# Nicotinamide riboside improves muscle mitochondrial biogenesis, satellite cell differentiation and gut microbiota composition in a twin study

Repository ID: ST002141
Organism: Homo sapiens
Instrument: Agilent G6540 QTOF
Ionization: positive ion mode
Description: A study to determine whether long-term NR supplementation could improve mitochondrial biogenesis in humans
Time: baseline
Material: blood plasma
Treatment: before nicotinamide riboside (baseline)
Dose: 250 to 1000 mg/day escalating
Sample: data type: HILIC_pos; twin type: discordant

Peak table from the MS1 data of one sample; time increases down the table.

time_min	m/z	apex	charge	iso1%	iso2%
9.33	350.326	6.9e2	-	-	-
9.33	272.232	5.1e2	-	-	-
9.33	212.143	4.4e2	-	-	-
9.35	275.933	4.2e2	-	-	-
9.36	235.093	7.7e2	-	-	-
9.36	279.159	7.0e2	-	-	-
9.36	162.065	4.4e2	-	-	-
9.36	385.350	4.0e2	-	-	-
9.36	924.016	4.0e2	-	-	-
9.37	147.055	4.0e2	-	-	-
9.38	428.337	6.1e2	-	-	-
9.38	136.931	5.9e2	-	-	-
9.38	413.267	5.1e2	-	-	-
9.38	162.126	4.1e2	-	-	-
9.39	226.179	8.0e2	-	-	-
9.39	378.319	4.1e2	-	-	-
9.40	584.473	4.3e2	-	-	-
9.40	364.342	3.9e2	-	-	-
9.41	419.316	5.3e2	-	-	-
9.41	139.050	4.6e2	-	-	-
9.41	227.169	4.2e2	-	-	-
9.42	150.114	5.4e2	-	-	-
9.43	112.039	8.8e2	-	-	-
9.43	369.384	5.4e2	-	-	-
9.44	237.233	6.9e2	-	-	-
9.44	239.148	4.4e2	-	-	-
9.45	103.050	4.6e2	-	-	-
9.45	226.159	4.5e2	-	-	-
9.45	227.175	4.2e2	-	-	-
9.46	143.117	4.1e2	-	-	-
9.46	658.507	3.8e2	-	-	-
9.47	123.085	7.4e2	-	-	-
9.48	214.251	4.0e2	-	-	-
9.49	125.071	3.9e2	-	-	-
9.51	273.253	5.4e2	-	-	-
9.52	437.345	8.0e2	-	-	-
9.52	123.055	6.5e2	-	-	-
9.52	203.064	5.1e2	-	-	-
9.52	193.930	5.0e2	-	-	-
9.55	392.287	2.2e3	1	24	-
9.55	413.264	4.7e2	-	-	-
9.55	340.350	4.3e2	-	-	-
9.55	166.122	4.0e2	-	-	-
9.56	152.118	1.4e3	-	-	-
9.58	182.985	1.0e3	-	-	-
9.59	312.363	5.5e2	-	-	-
9.59	614.482	4.7e2	-	-	-
9.60	227.174	7.8e2	-	-	-
9.60	157.170	4.5e2	-	-	-
9.61	145.985	5.6e2	-	-	-
9.61	428.337	5.2e2	-	-	-
9.61	468.389	5.1e2	-	-	-
9.61	235.092	4.4e2	-	-	-
9.61	709.511	3.9e2	-	-	-
9.62	90.935	4.0e2	-	-	-
9.63	316.321	3.9e2	-	-	-
9.64	229.198	5.6e2	-	-	-
9.64	385.351	4.3e2	-	-	-
9.65	195.186	6.1e2	-	-	-
9.67	111.055	5.8e2	-	-	-
9.69	340.348	5.8e2	-	-	-
9.71	227.174	6.2e2	-	-	-
9.71	84.959	4.5e2	-	-	-
9.72	310.311	7.2e2	-	-	-
9.72	195.184	5.5e2	-	-	-
9.73	226.159	6.0e2	-	-	-
9.74	277.200	4.5e2	-	-	-
9.75	199.130	4.9e2	-	-	-
9.76	104.070	8.6e2	-	-	-
9.76	64.015	8.5e2	-	-	-
9.76	208.133	6.9e2	-	-	-
9.76	512.415	5.5e2	-	-	-
9.77	408.369	5.5e2	-	-	-
9.78	229.199	8.0e2	-	-	-
9.78	239.148	7.1e2	-	-	-
9.78	273.253	5.3e2	-	-	-
9.78	295.209	4.4e2	-	-	-
9.79	276.195	8.8e2	-	-	-
9.79	395.168	5.5e2	-	-	-
9.79	243.287	4.6e2	-	-	-
9.79	143.118	4.5e2	-	-	-
9.80	384.401	8.5e2	-	-	-
9.80	924.015	5.0e2	-	-	-
9.81	193.145	5.4e2	-	-	-
9.81	218.984	5.0e2	-	-	-
9.81	177.958	4.3e2	-	-	-
9.82	556.441	5.0e2	-	-	-
9.82	150.124	3.9e2	-	-	-
9.83	322.286	5.7e2	-	-	-
9.85	165.110	6.2e2	-	-	-
9.86	157.170	4.5e2	-	-	-
9.86	675.674	4.2e2	-	-	-
9.87	394.165	1.2e3	-	-	-
9.87	570.457	6.5e2	-	-	-
9.88	364.343	4.3e2	-	-	-
9.90	124.039	5.0e2	-	-	-
9.90	239.148	4.7e2	-	-	-
9.91	244.192	1.0e3	-	-	-
9.91	114.065	4.6e2	-	-	-
9.93	288.288	8.4e2	-	-	-
9.93	239.082	5.5e2	-	-	-
9.93	210.160	4.8e2	-	-	-
9.93	150.114	3.8e2	-	-	-
9.95	223.155	7.7e2	-	-	-
9.96	468.389	5.9e2	-	-	-
9.97	237.232	7.2e2	-	-	-
9.97	209.138	5.3e2	-	-	-
9.97	150.111	4.6e2	-	-	-
9.97	151.035	4.1e2	-	-	-
9.98	369.383	5.0e2	-	-	-
9.98	103.050	5.0e2	-	-	-
9.98	439.379	4.4e2	-	-	-
9.98	137.070	4.0e2	-	-	-
9.98	614.485	3.8e2	-	-	-
9.99	244.189	9.4e2	-	-	-
9.99	350.326	7.9e2	-	-	-
9.99	203.064	5.2e2	-	-	-
10.02	179.127	4.8e2	-	-	-
10.03	145.076	9.7e2	-	-	-
10.03	336.327	5.4e2	-	-	-
10.03	211.086	4.9e2	-	-	-
10.03	316.321	4.2e2	-	-	-
10.04	395.168	4.4e2	-	-	-
10.05	272.232	8.1e2	-	-	-
10.06	165.112	7.9e2	-	-	-
10.06	229.199	5.7e2	-	-	-
10.08	143.117	5.0e2	-	-	-
10.09	496.416	5.3e2	-	-	-
10.09	273.255	5.2e2	-	-	-
10.09	325.203	4.2e2	-	-	-
10.09	90.935	4.1e2	-	-	-
10.10	199.129	6.1e2	-	-	-
10.10	237.233	6.1e2	-	-	-
10.10	393.292	4.3e2	-	-	-
10.11	281.197	5.4e2	-	-	-
10.11	123.088	5.4e2	-	-	-
10.11	428.337	4.6e2	-	-	-
10.12	382.380	8.8e2	-	-	-
10.12	196.125	5.7e2	-	-	-
10.12	239.082	4.7e2	-	-	-
10.12	340.352	4.4e2	-	-	-
10.13	212.146	6.6e2	-	-	-
10.13	256.175	5.3e2	-	-	-
10.14	310.311	7.7e2	-	-	-
10.14	223.116	5.4e2	-	-	-
10.14	309.226	5.0e2	-	-	-
10.15	312.362	7.7e2	-	-	-
10.15	218.983	5.5e2	-	-	-
10.15	145.985	4.9e2	-	-	-
10.15	614.486	4.4e2	-	-	-
10.17	226.159	5.6e2	-	-	-
10.18	244.192	9.3e2	-	-	-
10.18	225.129	5.6e2	-	-	-
10.18	538.539	4.3e2	-	-	-
10.19	239.147	7.6e2	-	-	-
10.21	408.365	5.1e2	-	-	-
10.21	185.163	4.0e2	-	-	-
10.22	139.049	7.2e2	-	-	-
10.22	142.097	6.7e2	-	-	-
10.22	177.957	4.7e2	-	-	-
10.23	312.238	5.2e2	-	-	-
10.23	234.955	4.4e2	-	-	-
10.23	424.362	4.1e2	-	-	-
10.23	322.284	4.1e2	-	-	-
10.23	203.064	3.9e2	-	-	-
10.24	364.339	4.6e2	-	-	-
10.26	279.157	4.2e2	-	-	-
10.27	155.082	5.3e2	-	-	-
10.28	129.102	5.4e2	-	-	-
10.29	211.090	4.0e2	-	-	-
10.30	214.252	4.1e2	-	-	-
10.31	208.133	7.7e2	-	-	-
10.31	452.395	6.8e2	-	-	-
10.31	111.055	6.2e2	-	-	-
10.31	229.198	5.7e2	-	-	-
10.31	325.199	4.0e2	-	-	-
10.33	199.139	5.9e2	-	-	-
10.34	556.440	4.2e2	-	-	-
10.35	227.172	6.6e2	-	-	-
10.36	146.079	4.6e2	-	-	-
10.37	150.112	8.0e2	-	-	-
10.37	199.129	7.6e2	-	-	-
10.37	203.063	4.7e2	-	-	-
10.37	152.100	4.0e2	-	-	-
10.38	123.086	7.5e2	-	-	-
10.38	223.116	4.6e2	-	-	-
10.38	340.350	4.5e2	-	-	-
10.38	243.288	4.3e2	-	-	-
10.39	218.984	4.2e2	-	-	-
10.40	237.232	7.5e2	-	-	-
10.40	422.324	5.1e2	-	-	-
10.41	312.361	4.8e2	-	-	-
10.41	322.283	4.3e2	-	-	-
10.41	157.168	4.0e2	-	-	-
10.42	119.089	1.3e3	-	-	-
10.42	316.320	4.5e2	-	-	-
10.42	161.070	4.1e2	-	-	-
10.43	384.402	8.5e2	-	-	-
10.43	143.117	5.0e2	-	-	-
10.44	291.906	4.1e2	-	-	-
10.45	149.023	9.0e2	-	-	-
10.45	114.065	4.0e2	-	-	-
10.47	123.054	5.8e2	-	-	-
10.47	556.441	4.8e2	-	-	-
10.47	115.085	4.1e2	-	-	-
10.48	222.113	1.2e3	-	-	-
10.48	428.337	4.1e2	-	-	-
10.50	124.040	4.8e2	-	-	-
10.50	199.143	4.4e2	-	-	-
10.50	296.213	3.9e2	-	-	-
10.51	195.185	5.8e2	-	-	-
10.51	350.325	5.1e2	-	-	-
10.52	157.170	6.1e2	-	-	-
10.53	435.322	1.0e3	-	-	-
10.53	193.931	5.1e2	-	-	-
10.54	199.134	6.6e2	-	-	-
10.54	179.127	5.6e2	-	-	-
10.54	393.290	5.1e2	-	-	-
10.54	339.905	3.9e2	-	-	-
10.55	226.177	5.8e2	-	-	-
10.56	288.290	1.6e3	-	-	-
10.56	115.088	3.9e2	-	-	-
10.57	209.138	9.1e2	-	-	-
10.57	211.088	4.6e2	-	-	-
10.57	166.122	4.5e2	-	-	-
10.57	438.381	4.5e2	-	-	-
10.58	165.112	8.8e2	-	-	-
10.58	237.233	5.8e2	-	-	-
10.59	437.345	9.4e2	-	-	-
10.59	199.130	7.1e2	-	-	-
10.59	325.200	4.7e2	-	-	-
10.59	90.934	4.1e2	-	-	-
10.59	229.202	4.0e2	-	-	-
10.60	256.176	6.9e2	-	-	-
10.60	279.157	6.1e2	-	-	-
10.61	152.118	1.2e3	-	-	-
10.61	309.228	8.8e2	-	-	-
10.61	196.154	5.0e2	-	-	-
10.61	181.170	4.8e2	-	-	-
10.61	340.352	3.8e2	-	-	-
10.62	435.322	1.1e3	-	-	-
10.62	281.197	8.0e2	-	-	-
10.62	142.098	6.6e2	-	-	-
10.62	169.094	5.6e2	-	-	-
10.63	168.123	1.9e3	-	-	-
10.63	152.100	5.9e2	-	-	-
10.63	226.129	5.3e2	-	-	-
10.63	296.211	4.4e2	-	-	-
10.63	419.314	3.9e2	-	-	-
10.64	193.143	1.4e3	-	-	-
10.64	132.102	1.1e3	-	-	-
10.64	312.363	6.7e2	-	-	-
10.64	382.377	6.3e2	-	-	-
10.64	209.103	5.3e2	-	-	-
10.64	103.050	5.2e2	-	-	-
10.65	196.127	7.3e2	-	-	-
10.65	614.486	4.3e2	-	-	-
10.65	141.066	3.9e2	-	-	-
10.66	223.154	1.3e3	-	-	-
10.66	584.473	5.6e2	-	-	-
10.66	143.117	5.3e2	-	-	-
10.66	240.150	5.0e2	-	-	-
10.66	924.007	4.8e2	-	-	-
10.66	123.085	4.2e2	-	-	-
10.66	198.157	3.9e2	-	-	-
10.67	237.170	1.6e3	-	-	-
10.67	251.185	1.2e3	-	-	-
10.67	225.130	4.1e2	-	-	-
10.68	707.492	7.9e2	-	-	-
10.68	281.194	7.5e2	-	-	-
10.68	179.127	7.1e2	-	-	-
10.69	537.535	2.2e3	1	45	-
10.69	708.509	2.0e3	1	60	20
10.69	158.155	1.3e3	-	-	-
10.69	239.148	1.1e3	-	-	-
10.69	295.212	1.0e3	-	-	-
10.70	234.999	8.1e2	-	-	-
10.70	111.055	7.6e2	-	-	-
10.70	112.039	5.3e2	-	-	-
10.70	227.172	4.9e2	-	-	-
10.70	571.462	4.2e2	-	-	-
10.70	177.958	4.1e2	-	-	-
10.70	214.253	4.0e2	-	-	-
10.71	565.566	2.2e3	1	43	-
10.71	780.635	5.8e2	1	57	-
10.71	754.618	5.5e2	-	-	-
10.71	614.479	4.9e2	-	-	-
10.72	436.344	6.4e2	-	-	-
10.72	714.589	5.5e2	-	-	-
10.72	139.049	5.0e2	-	-	-
10.72	698.593	4.0e2	-	-	-
10.73	239.151	8.4e2	-	-	-
10.73	243.287	6.6e2	-	-	-
10.73	522.596	6.1e2	-	-	-
10.73	395.168	5.6e2	-	-	-
10.73	600.471	4.4e2	-	-	-
10.73	756.636	4.1e2	-	-	-
10.74	742.620	4.1e2	-	-	-
10.74	193.928	3.8e2	-	-	-
10.75	325.198	4.4e2	-	-	-
10.76	172.956	6.2e2	-	-	-
10.76	203.063	5.1e2	-	-	-
10.77	193.141	7.5e2	-	-	-
10.77	425.364	4.8e2	-	-	-
10.77	148.110	4.4e2	-	-	-
10.77	340.349	4.4e2	-	-	-
10.79	209.136	4.9e2	-	-	-
10.79	615.491	4.6e2	-	-	-
10.81	123.055	5.7e2	-	-	-
10.81	196.125	4.6e2	-	-	-
10.81	208.135	4.0e2	-	-	-
10.82	239.149	7.7e2	-	-	-
10.82	193.144	7.3e2	-	-	-
10.82	223.991	5.1e2	-	-	-
10.82	863.692	4.9e2	-	-	-
10.84	683.601	4.6e2	-	-	-
10.84	808.740	4.3e2	-	-	-
10.85	700.628	8.4e2	1	54	-
10.85	124.038	5.2e2	-	-	-
10.86	340.347	5.9e2	-	-	-
10.86	251.152	4.7e2	-	-	-
10.87	203.065	5.4e2	-	-	-
10.87	810.749	4.6e2	-	-	-
10.87	796.732	4.4e2	-	-	-
10.87	116.070	4.3e2	-	-	-
10.87	794.724	4.2e2	-	-	-
10.87	874.785	4.2e2	-	-	-
10.87	850.780	4.0e2	-	-	-
10.87	862.783	3.9e2	-	-	-
10.88	237.172	4.0e2	-	-	-
10.89	822.753	6.1e2	-	-	-
10.89	257.220	4.0e2	-	-	-
10.91	109.076	1.3e3	-	-	-
10.91	902.816	6.5e2	-	-	-
10.91	824.767	4.8e2	1	57	-
10.91	200.164	4.7e2	-	-	-
10.93	469.392	7.4e2	-	-	-
10.93	876.798	5.1e2	-	-	-
10.94	337.325	6.4e2	-	-	-
10.94	165.110	5.1e2	-	-	-
10.94	903.820	4.2e2	-	-	-
10.95	262.253	6.6e2	-	-	-
10.95	234.098	6.2e2	-	-	-
10.95	848.770	5.4e2	-	-	-
10.95	256.176	5.3e2	-	-	-
10.95	601.473	4.0e2	-	-	-
10.96	319.284	5.8e2	-	-	-
10.97	218.079	5.1e2	-	-	-
10.97	410.347	4.2e2	-	-	-
10.97	142.096	3.9e2	-	-	-
10.98	211.089	7.3e2	-	-	-
10.98	257.225	5.0e2	-	-	-
10.98	311.185	4.4e2	-	-	-
10.98	199.129	3.9e2	-	-	-
10.99	223.990	5.2e2	-	-	-
10.99	365.342	4.6e2	-	-	-
11.00	391.344	1.1e3	-	-	-
11.01	354.336	6.2e2	-	-	-
11.01	243.135	4.8e2	-	-	-
11.01	245.196	4.3e2	-	-	-
11.03	605.388	2.1e3	-	-	-
11.03	279.160	6.2e2	-	-	-
11.03	337.330	6.0e2	-	-	-
11.03	309.228	4.6e2	-	-	-
11.03	585.479	4.4e2	-	-	-
11.03	714.582	3.9e2	-	-	-
11.04	313.330	4.9e2	-	-	-
11.04	256.228	4.4e2	-	-	-
11.04	149.023	4.4e2	-	-	-
11.04	352.316	3.9e2	-	-	-
11.05	675.675	9.3e2	1	53	-
11.06	208.170	4.5e2	-	-	-
11.06	629.501	4.0e2	-	-	-
11.07	688.516	5.3e2	1	55	-
11.07	209.163	4.5e2	-	-	-
11.08	145.076	9.4e2	-	-	-
11.08	606.390	5.3e2	1	60	-
11.08	440.378	5.2e2	-	-	-
11.08	484.398	4.3e2	-	-	-
11.08	290.283	4.2e2	-	-	-
11.08	349.295	3.9e2	-	-	-
11.11	72.044	9.3e2	-	-	-
11.11	354.335	7.4e2	-	-	-
11.11	256.176	7.0e2	-	-	-
11.11	288.254	4.4e2	-	-	-
11.12	300.202	5.8e2	-	-	-
11.12	364.307	5.5e2	-	-	-
11.12	372.350	4.1e2	-	-	-
11.13	392.289	6.2e2	-	-	-
11.13	352.321	5.5e2	-	-	-
11.13	235.132	4.6e2	-	-	-
11.13	392.342	4.4e2	-	-	-
11.13	703.536	3.9e2	-	-	-
11.14	541.450	1.1e3	-	-	-
11.14	297.244	5.2e2	-	-	-
11.14	226.122	5.0e2	-	-	-
11.14	110.059	4.7e2	-	-	-
11.15	257.225	7.5e2	-	-	-
11.15	243.208	6.7e2	-	-	-
11.15	272.258	5.0e2	-	-	-
